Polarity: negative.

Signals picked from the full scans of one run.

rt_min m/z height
4.37 753.221 3.2e2
4.38 754.221 1.2e2
4.40 475.170 1.3e2
4.41 402.090 9.7e1
4.44 329.141 7.6e1
4.45 739.210 7.9e1
4.47 797.321 1.6e2
4.48 813.315 1.5e2
4.52 480.054 3.0e3
4.52 481.064 8.8e2
4.52 482.064 6.0e2
4.52 385.148 6.3e1
4.53 477.055 2.6e3
4.53 478.064 7.0e2
4.53 446.043 6.3e2
4.53 447.052 4.5e2
4.53 449.059 1.2e2
4.53 575.973 8.7e1
4.54 479.060 4.7e2
4.54 448.066 3.9e2
4.54 509.056 1.3e2
4.55 464.071 1.6e2
4.57 431.188 9.5e2
4.57 530.107 3.8e2
4.57 432.198 2.3e2
4.57 824.289 9.3e1
4.58 485.114 1.4e2
4.58 753.216 7.8e1
4.61 1155.322 1.2e2
4.62 577.145 5.0e3
4.62 578.157 1.8e3
4.62 676.072 3.3e2
4.62 677.078 2.8e2
4.67 565.192 1.7e2
4.69 359.151 1.1e2
4.69 620.124 9.1e1
4.70 521.199 2.9e2
4.70 329.140 1.8e2
4.70 607.168 6.9e1
4.72 781.292 1.9e2
4.74 454.021 1.6e2
4.79 717.272 1.1e2
4.80 533.162 1.4e2
4.80 353.105 6.9e1
4.80 562.063 1.3e2
4.80 463.145 1.2e2
4.81 389.125 1.6e2
4.81 341.104 8.0e1
4.86 965.318 6.4e1
4.89 510.189 1.2e2
4.89 484.992 7.3e1
4.90 737.071 1.6e2
4.90 732.057 3.0e3
4.90 339.071 2.1e3
4.90 679.145 1.4e3
4.90 224.067 9.4e2
4.90 703.105 7.6e2
4.90 728.065 1.6e2
4.90 309.105 1.4e2
4.90 717.094 1.2e2
4.90 1019.228 1.2e2
4.90 649.168 9.8e1
4.90 116.930 6.0e1
4.91 677.128 4.4e3
4.91 223.039 2.3e3
4.91 164.042 1.0e3
4.91 133.014 1.0e3
4.91 223.416 9.6e2
4.91 208.036 6.2e2
4.91 223.516 5.6e2
4.91 438.995 5.6e2
4.91 179.070 5.2e2
4.91 223.287 4.6e2
4.91 115.004 4.6e2
4.91 701.124 3.9e2
4.91 222.054 3.3e2
4.91 1073.139 2.8e2
4.91 225.062 2.5e2
4.91 149.025 2.1e2
4.91 165.054 2.1e2
4.91 711.137 2.0e2
4.91 1070.129 1.7e2
4.91 445.115 1.7e2
4.91 695.145 1.4e2
4.91 163.041 1.4e2
4.91 338.064 1.4e2
4.91 209.046 1.2e2
4.91 166.064 1.1e2
4.91 649.178 1.1e2
4.91 1017.213 1.1e2
4.91 178.063 1.0e2
4.91 718.083 9.3e1
4.91 748.060 8.2e1
4.91 1057.175 8.1e1
4.91 207.035 7.4e1
4.91 238.054 6.8e1
4.91 224.436 6.4e1
4.91 719.111 6.0e1
4.92 427.102 7.0e2
4.92 517.134 3.3e2
4.92 561.122 2.2e2
4.92 665.130 1.2e2
4.92 239.058 1.1e2
4.92 178.067 1.1e2
4.92 147.047 9.9e1
4.92 1041.185 7.3e1
4.92 749.075 6.5e1
4.92 1094.111 6.1e1
4.92 134.021 5.9e1
4.93 730.048 5.8e2
4.93 731.053 5.1e2
4.93 401.124 2.5e2
4.95 395.008 8.2e1
4.95 484.999 6.4e1
4.97 577.151 1.3e2
4.98 702.101 9.0e1
4.98 736.063 7.5e1
4.99 164.045 7.4e2
4.99 526.003 9.8e1
4.99 420.986 8.6e1
5.00 445.112 9.0e1
5.00 421.992 8.2e1
5.01 1179.283 1.8e2
5.07 357.136 2.6e2
5.07 519.183 1.3e2
5.11 119.050 6.0e1
5.12 207.030 1.0e2
5.15 469.206 1.4e2
5.20 235.099 6.9e1
5.21 533.163 7.1e1
5.22 353.102 6.4e1
5.25 678.140 6.6e1
5.26 121.030 8.3e1
5.28 501.161 1.2e2
5.29 462.087 1.7e3
5.30 478.085 9.0e2
5.33 781.292 9.4e1
5.33 419.136 9.1e1
5.34 797.286 7.0e1
5.35 821.319 1.2e2
5.36 837.312 1.3e2
5.36 235.099 7.5e1
5.44 591.164 2.3e3
5.44 736.093 1.3e2
5.44 690.082 9.5e1
5.45 691.092 1.2e2
5.56 592.178 6.2e1
5.73 508.097 2.0e2
5.73 492.105 1.4e2
5.76 591.164 1.5e3
5.76 736.088 1.7e2
5.76 223.061 6.5e1
5.77 691.087 7.2e1
5.77 367.105 6.6e1
5.78 807.304 3.5e2
5.78 763.311 6.2e1
5.95 519.314 7.9e1
6.01 476.081 4.4e3
6.01 1006.142 7.5e1
6.02 477.102 1.9e3
6.02 478.102 1.9e3
6.02 492.097 1.8e3
6.02 479.113 3.6e2
6.02 575.023 3.2e2
6.02 476.632 1.0e2
6.02 547.042 8.2e1
6.03 341.104 6.8e1
6.04 480.104 1.7e2
6.04 353.104 1.3e2
6.04 371.113 7.0e1
6.04 487.124 6.7e1
6.06 591.023 7.5e1
6.07 591.013 6.8e1
6.21 821.325 7.5e1
6.22 591.167 2.1e2
6.29 519.311 1.0e2
6.50 623.192 1.0e2
6.82 444.132 8.1e1
8.00 563.101 9.6e1
8.00 562.099 8.7e1
8.01 562.090 9.0e1
8.13 562.092 6.3e1
8.96 530.086 3.9e2
9.83 485.276 6.8e1
9.84 531.284 6.5e1
10.08 675.358 1.0e2
10.11 721.361 6.0e1
10.49 675.358 7.6e1
11.70 100.934 6.2e1
12.62 100.934 5.9e1
13.09 485.280 8.9e1
13.39 485.282 9.0e1
13.64 485.282 7.4e1
14.00 117.929 6.1e1
14.38 144.925 6.0e1
14.69 681.301 6.2e1
14.86 707.464 6.4e1
15.08 125.931 6.1e1
15.11 144.925 8.0e1
15.11 200.858 7.8e1
15.14 705.446 6.5e1
15.20 117.929 1.1e2
15.24 395.260 2.2e2
15.24 707.468 8.6e1
15.44 199.853 1.1e2
15.45 116.926 4.5e2
15.45 707.472 9.4e1
15.45 395.254 7.1e1
15.55 216.856 6.6e1
15.57 479.373 1.1e2
15.65 627.441 1.3e2
15.65 707.466 8.5e1
15.69 216.855 6.4e1
15.74 200.859 1.2e2
15.75 709.484 5.9e1
15.78 117.928 9.9e1
15.80 707.465 7.5e1
15.83 355.157 6.6e1
15.87 409.276 1.2e2
15.87 965.783 1.1e2
15.93 707.460 6.1e1
15.94 1120.851 7.5e1
15.97 707.465 6.0e1
15.97 453.341 1.2e2
16.00 1119.849 7.7e1
16.03 200.859 1.5e2
16.05 451.331 6.5e1
16.07 409.277 1.1e2
16.07 1119.869 9.5e1
16.16 655.503 7.5e1
16.16 113.928 5.9e1
16.20 979.777 7.0e1
16.22 481.336 1.8e2
16.23 112.988 8.7e1
16.24 685.495 6.9e1
16.24 979.792 6.3e1
16.26 655.507 1.5e2
16.26 451.333 7.1e1
16.30 100.933 2.8e2
16.33 627.440 8.7e1
16.33 967.795 6.5e1
16.36 605.275 8.8e1
16.37 451.328 8.6e1
16.39 705.482 7.2e1
16.39 101.934 6.0e1
16.41 684.507 6.1e2
16.42 574.447 6.3e1
16.43 683.502 1.2e3
16.43 980.783 6.6e1
16.45 423.325 1.7e2
16.46 495.318 9.8e1
16.50 1134.863 6.5e1
16.52 451.334 8.4e1
16.57 613.458 1.0e2
16.59 572.425 2.4e3
16.59 887.692 6.8e1
16.60 451.315 2.2e3
16.60 452.324 9.3e2
16.62 845.608 6.6e1
16.63 467.352 2.4e2
16.63 711.496 9.9e1
16.67 712.500 6.3e1
16.68 903.679 9.5e1
16.68 981.788 6.2e1
16.74 685.495 6.2e1
16.78 1107.856 8.1e1
16.86 980.792 1.8e2
16.86 671.500 7.1e1
16.86 915.666 6.6e1
16.86 1091.837 6.5e1
16.87 1134.859 1.8e2
16.88 967.797 1.8e2
16.88 909.719 6.9e1
16.89 889.694 7.0e1
16.90 904.683 6.8e1
16.92 437.340 8.8e2
16.93 1091.825 6.6e1
16.95 697.507 1.4e2
17.00 791.490 6.9e2
17.00 679.401 1.6e2
17.01 719.438 1.7e2
17.03 571.380 1.1e2
17.03 873.661 1.1e2
17.04 901.670 5.9e2
17.04 1133.854 3.6e2
17.04 1107.854 1.7e2
17.04 951.773 1.6e2
17.04 684.508 1.5e2
17.04 669.508 1.5e2
17.04 697.498 1.5e2
17.04 112.986 1.4e2
17.04 873.671 1.1e2
17.04 452.325 1.1e2
17.04 909.730 1.0e2
17.04 805.618 9.6e1
17.04 963.768 7.8e1
17.04 1033.779 7.1e1
17.04 831.603 6.8e1
17.04 1047.774 6.8e1
17.05 1119.857 1.2e3
17.05 965.791 1.1e3
17.05 979.777 4.6e2
17.05 887.686 2.5e2
17.05 915.680 1.5e2
17.05 1147.861 1.2e2
17.05 1091.845 1.0e2
17.05 1089.821 8.3e1
17.05 685.499 8.1e1
17.05 1101.826 7.4e1
17.05 1141.844 6.6e1
17.05 1103.839 6.3e1
17.05 1161.850 6.3e1
17.06 585.361 2.2e2
17.06 565.259 1.4e2
17.06 815.593 1.3e2
17.06 1092.834 7.3e1
17.06 1295.930 6.2e1
17.06 466.335 1.8e3
17.06 953.668 1.1e2
17.10 479.314 9.2e2
17.10 952.771 8.9e1
17.10 101.933 6.0e1
17.12 699.497 2.5e2
17.12 915.675 8.3e1
17.12 815.602 6.3e1
17.14 200.860 7.6e1
17.15 697.508 2.4e2
17.16 859.577 7.8e1
17.17 571.383 1.1e2
17.17 683.497 1.2e2
17.17 481.334 8.4e1
17.17 910.737 6.0e1
17.19 1090.816 6.2e1
17.20 451.350 1.1e3
17.22 117.926 7.0e1
17.23 1122.875 1.2e2
17.23 909.722 8.3e1
17.23 557.404 6.2e1
17.23 1089.827 6.2e1
17.24 952.789 8.1e1
17.24 1047.784 6.8e1
17.25 1122.861 1.5e2
17.27 684.497 6.2e1
17.28 888.666 6.2e1
17.30 1107.855 1.3e2
17.30 1033.770 6.8e1
17.32 669.519 1.3e3
17.32 200.860 7.2e1
17.32 1141.842 6.1e1
17.36 527.445 1.2e2
17.37 805.615 1.0e2
17.37 1089.810 6.7e1
17.39 466.336 9.2e1
17.39 1148.845 6.8e1
17.39 806.625 6.6e1
17.39 1034.772 6.4e1
17.41 1091.832 9.4e1
17.41 684.509 8.9e1
17.42 902.673 7.8e1
17.42 968.810 7.1e1
17.43 466.344 9.4e1
17.44 1147.856 1.0e2
17.45 1047.782 7.0e1
17.45 1107.866 1.2e2
17.45 902.681 6.5e1
17.46 697.508 3.3e2
17.46 951.769 1.1e2
17.46 968.794 7.1e1
17.46 1295.917 6.1e1
17.47 200.859 6.8e1
17.50 806.612 6.0e1
17.50 819.535 1.0e2
17.51 1107.850 1.4e2
17.52 1135.863 1.2e2
17.52 466.339 8.6e1
17.53 915.672 8.3e1
17.53 806.623 7.0e1
17.54 1033.759 7.4e1
17.55 465.351 3.0e2
17.55 1089.832 6.8e1
17.55 968.792 6.5e1
17.55 134.896 6.0e1
17.56 1089.810 7.6e1
17.59 684.514 6.5e1
17.60 203.871 1.4e2
17.60 963.762 6.6e1
17.61 114.937 2.3e2
17.62 1033.775 7.2e1
17.62 485.282 6.3e1
17.63 1141.828 6.3e1
17.64 669.489 8.0e2
17.64 683.504 1.2e2
17.65 967.797 2.7e2
17.66 685.515 2.4e2
17.66 1065.725 8.6e1
17.66 573.435 7.4e1
17.66 713.504 6.3e1
17.67 1034.769 6.5e1
17.68 1135.861 1.3e2
17.68 901.673 1.0e2
